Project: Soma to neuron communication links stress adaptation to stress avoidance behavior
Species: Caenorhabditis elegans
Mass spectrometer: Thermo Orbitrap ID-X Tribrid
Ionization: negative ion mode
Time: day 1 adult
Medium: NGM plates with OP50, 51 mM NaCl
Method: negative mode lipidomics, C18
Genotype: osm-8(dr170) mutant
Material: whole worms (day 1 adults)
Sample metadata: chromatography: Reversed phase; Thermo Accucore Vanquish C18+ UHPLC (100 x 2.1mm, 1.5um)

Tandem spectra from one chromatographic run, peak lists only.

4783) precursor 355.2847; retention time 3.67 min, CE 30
[
59.014/43.7%
86.001/15.0%
355.280/100.0%
]

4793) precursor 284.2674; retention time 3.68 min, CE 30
[
67.160/10.3%
68.975/9.3%
72.303/8.2%
77.611/8.2%
77.692/8.7%
83.403/10.5%
119.363/9.9%
120.713/11.3%
139.732/10.1%
284.267/100.0%
]

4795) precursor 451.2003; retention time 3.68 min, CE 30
[
87.883/71.1%
199.020/73.8%
211.036/73.3%
359.155/100.0%
]

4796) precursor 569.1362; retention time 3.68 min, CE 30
[
61.089/24.2%
61.988/24.4%
109.026/26.4%
180.231/22.0%
244.156/21.8%
249.000/22.7%
269.248/56.0%
270.253/32.7%
284.975/23.7%
353.037/50.3%
495.327/26.1%
569.138/100.0%
]

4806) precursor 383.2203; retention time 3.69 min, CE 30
[
56.918/11.1%
59.014/12.6%
216.968/10.6%
301.216/19.0%
326.154/30.5%
339.232/72.4%
365.306/19.6%
383.224/100.0%
]

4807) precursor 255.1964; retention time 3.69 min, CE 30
[
255.162/0.8%
255.199/6.0%
255.233/100.0%
255.259/2.0%
]

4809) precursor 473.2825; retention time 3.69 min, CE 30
[
59.014/12.2%
61.988/3.2%
87.009/4.2%
128.053/3.0%
473.283/100.0%
]

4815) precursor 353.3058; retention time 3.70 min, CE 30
[
59.014/100.0%
185.082/84.5%
]

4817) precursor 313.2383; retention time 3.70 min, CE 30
[
59.014/100.0%
87.009/18.1%
88.103/16.4%
91.022/39.7%
313.236/99.3%
]

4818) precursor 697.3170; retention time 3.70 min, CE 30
[
90.113/100.0%
280.988/92.1%
556.560/99.3%
]

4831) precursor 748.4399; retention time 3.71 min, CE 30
[
109.066/100.0%
112.986/39.8%
153.056/59.7%
171.067/33.8%
218.028/25.2%
295.266/51.9%
296.268/41.1%
505.202/27.0%
521.346/29.1%
596.925/32.0%
612.359/27.6%
675.407/81.3%
]

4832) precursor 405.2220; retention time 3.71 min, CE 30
[
59.014/33.2%
87.009/6.9%
239.284/5.6%
390.196/6.0%
405.223/100.0%
]

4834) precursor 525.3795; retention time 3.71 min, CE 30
[
59.014/100.0%
66.462/66.3%
]

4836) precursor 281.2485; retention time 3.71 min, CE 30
[
281.141/0.6%
281.182/0.9%
281.249/100.0%
281.312/0.5%
281.330/0.7%
]

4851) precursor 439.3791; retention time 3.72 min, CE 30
[
56.037/29.9%
59.014/50.6%
62.925/32.3%
236.021/31.8%
381.338/100.0%
395.298/47.8%
]

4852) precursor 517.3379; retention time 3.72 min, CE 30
[
59.014/100.0%
113.061/9.7%
120.463/9.9%
156.281/10.7%
507.628/11.4%
]

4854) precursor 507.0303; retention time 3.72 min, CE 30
[
59.014/19.6%
132.120/9.7%
141.995/9.6%
145.151/9.4%
237.052/10.1%
284.975/100.0%
]

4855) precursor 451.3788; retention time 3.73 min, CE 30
[
59.014/72.9%
61.988/100.0%
73.107/65.3%
106.897/56.4%
139.038/58.9%
167.924/53.0%
176.154/52.9%
278.951/52.2%
359.154/82.1%
433.174/81.0%
]

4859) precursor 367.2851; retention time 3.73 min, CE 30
[
150.952/20.2%
367.285/100.0%
]

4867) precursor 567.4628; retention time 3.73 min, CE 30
[
284.974/95.7%
285.977/21.0%
302.039/16.1%
308.817/16.8%
567.462/100.0%
]

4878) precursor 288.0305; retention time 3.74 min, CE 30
[
59.014/100.0%
203.974/10.4%
227.973/12.1%
228.981/4.9%
]

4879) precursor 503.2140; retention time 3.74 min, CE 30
[
55.913/4.8%
59.014/5.2%
65.980/2.9%
269.836/3.2%
503.215/100.0%
]

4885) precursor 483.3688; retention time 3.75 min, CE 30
[
59.014/100.0%
73.043/51.3%
483.363/90.4%
]

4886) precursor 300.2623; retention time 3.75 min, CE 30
[
59.014/46.2%
152.081/15.0%
300.262/100.0%
]

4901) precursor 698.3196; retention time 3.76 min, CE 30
[
74.979/7.5%
257.917/6.7%
698.318/100.0%
]

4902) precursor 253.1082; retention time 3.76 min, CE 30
[
52.965/17.7%
54.959/15.6%
77.912/17.9%
138.097/16.5%
143.897/16.1%
209.154/100.0%
]

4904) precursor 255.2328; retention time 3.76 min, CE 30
[
255.162/0.6%
255.200/4.6%
255.233/100.0%
255.304/0.8%
]

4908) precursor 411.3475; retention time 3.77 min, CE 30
[
59.014/5.4%
68.938/4.3%
220.160/5.4%
269.043/4.2%
393.338/10.4%
411.351/100.0%
]

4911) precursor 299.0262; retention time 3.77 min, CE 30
[
59.014/30.7%
217.004/33.4%
253.254/34.4%
255.168/9.9%
282.996/48.8%
284.032/11.1%
299.026/100.0%
]

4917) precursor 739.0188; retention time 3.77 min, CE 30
[
115.040/100.0%
266.986/45.6%
281.248/52.0%
389.058/23.5%
438.705/22.2%
480.423/24.2%
]

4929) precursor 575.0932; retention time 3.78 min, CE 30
[
61.989/9.1%
79.920/7.9%
87.009/9.6%
96.014/9.2%
283.265/20.8%
284.974/100.0%
295.267/35.3%
296.266/17.1%
322.030/9.8%
353.037/58.2%
492.308/11.6%
]

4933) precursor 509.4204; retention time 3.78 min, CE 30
[
76.910/7.2%
293.072/11.7%
300.733/8.3%
363.839/7.4%
425.078/24.7%
426.080/8.4%
491.415/9.0%
493.140/57.1%
509.422/100.0%
]

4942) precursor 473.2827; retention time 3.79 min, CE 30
[
59.014/16.4%
63.024/2.9%
87.009/4.4%
242.852/3.0%
473.282/100.0%
]

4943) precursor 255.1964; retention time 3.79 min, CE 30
[
255.122/0.6%
255.199/5.1%
255.233/100.0%
]

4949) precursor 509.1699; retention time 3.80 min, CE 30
[
58.052/16.2%
110.945/19.2%
164.035/15.7%
214.832/16.7%
247.871/19.6%
396.922/17.7%
408.019/16.4%
425.076/51.2%
491.402/20.4%
493.142/100.0%
509.170/37.0%
]

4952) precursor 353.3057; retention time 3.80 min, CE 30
[
75.009/13.0%
115.993/8.6%
222.808/9.0%
235.811/12.3%
353.311/100.0%
]

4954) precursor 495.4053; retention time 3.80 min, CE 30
[
57.810/15.1%
59.014/33.5%
61.988/20.8%
162.264/15.3%
495.407/100.0%
]

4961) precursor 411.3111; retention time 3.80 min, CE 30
[
59.014/39.0%
64.965/34.1%
147.893/33.1%
393.338/100.0%
]

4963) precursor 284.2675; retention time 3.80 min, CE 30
[
59.014/12.5%
66.099/7.8%
162.096/6.9%
180.028/8.2%
247.044/7.3%
256.772/7.7%
284.267/100.0%
]

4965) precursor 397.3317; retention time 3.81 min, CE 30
[
59.014/23.5%
124.124/14.0%
339.295/18.0%
343.927/16.6%
397.327/100.0%
]

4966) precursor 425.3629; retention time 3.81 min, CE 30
[
54.110/19.7%
55.561/21.1%
59.014/24.4%
72.373/20.6%
132.390/21.9%
151.502/19.1%
170.276/20.6%
425.368/100.0%
]

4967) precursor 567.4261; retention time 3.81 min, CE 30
[
63.439/78.9%
87.009/100.0%
166.704/71.9%
324.169/70.8%
]

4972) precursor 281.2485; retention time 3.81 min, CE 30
[
237.222/0.5%
281.249/100.0%
]

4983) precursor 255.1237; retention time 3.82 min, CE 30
[
255.163/0.5%
255.199/5.0%
255.233/100.0%
]

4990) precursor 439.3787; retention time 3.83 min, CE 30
[
59.014/100.0%
132.135/30.8%
]

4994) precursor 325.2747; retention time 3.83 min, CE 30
[
77.005/10.9%
325.277/100.0%
]

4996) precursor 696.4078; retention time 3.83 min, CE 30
[
101.025/100.0%
295.265/83.1%
330.895/33.3%
622.380/35.7%
]

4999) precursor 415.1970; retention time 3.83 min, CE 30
[
59.014/100.0%
73.029/9.4%
77.966/8.6%
143.071/14.2%
]

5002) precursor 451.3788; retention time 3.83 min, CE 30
[
59.014/17.6%
61.988/12.0%
296.028/8.8%
318.010/10.2%
451.383/100.0%
]

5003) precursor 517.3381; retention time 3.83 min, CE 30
[
59.014/100.0%
87.009/52.2%
352.663/38.3%
502.436/52.4%
]

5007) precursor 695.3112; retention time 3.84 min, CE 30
[
143.071/9.5%
464.104/7.1%
547.480/8.4%
695.311/100.0%
]

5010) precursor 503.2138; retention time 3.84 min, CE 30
[
59.014/30.5%
87.009/18.8%
113.061/18.5%
152.062/16.4%
206.053/14.3%
427.074/50.8%
438.003/20.2%
443.105/22.3%
503.209/100.0%
]

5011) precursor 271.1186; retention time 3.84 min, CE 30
[
59.014/53.1%
87.009/54.4%
183.103/38.7%
226.959/45.9%
271.120/100.0%
]

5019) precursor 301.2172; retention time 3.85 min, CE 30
[
59.014/100.0%
87.009/34.4%
301.214/66.3%
]

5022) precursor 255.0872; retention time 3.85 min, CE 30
[
255.161/0.9%
255.200/4.6%
255.233/100.0%
]

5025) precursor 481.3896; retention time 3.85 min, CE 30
[
59.014/100.0%
61.988/74.5%
179.963/55.4%
]

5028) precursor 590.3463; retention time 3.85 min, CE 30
[
65.964/18.2%
115.040/34.6%
141.055/52.6%
269.249/100.0%
590.349/26.2%
]

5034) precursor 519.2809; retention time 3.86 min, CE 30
[
59.014/100.0%
66.040/51.0%
102.108/52.6%
113.061/48.0%
125.995/49.8%
148.018/45.8%
233.260/47.9%
273.842/47.3%
295.266/46.9%
]

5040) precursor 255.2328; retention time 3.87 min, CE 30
[
255.161/0.8%
255.199/4.8%
255.233/100.0%
255.287/0.6%
255.303/0.7%
]

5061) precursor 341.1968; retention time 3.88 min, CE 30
[
59.014/65.7%
87.010/32.1%
99.045/37.2%
205.214/27.5%
281.250/100.0%
299.260/37.0%
341.194/61.6%
]
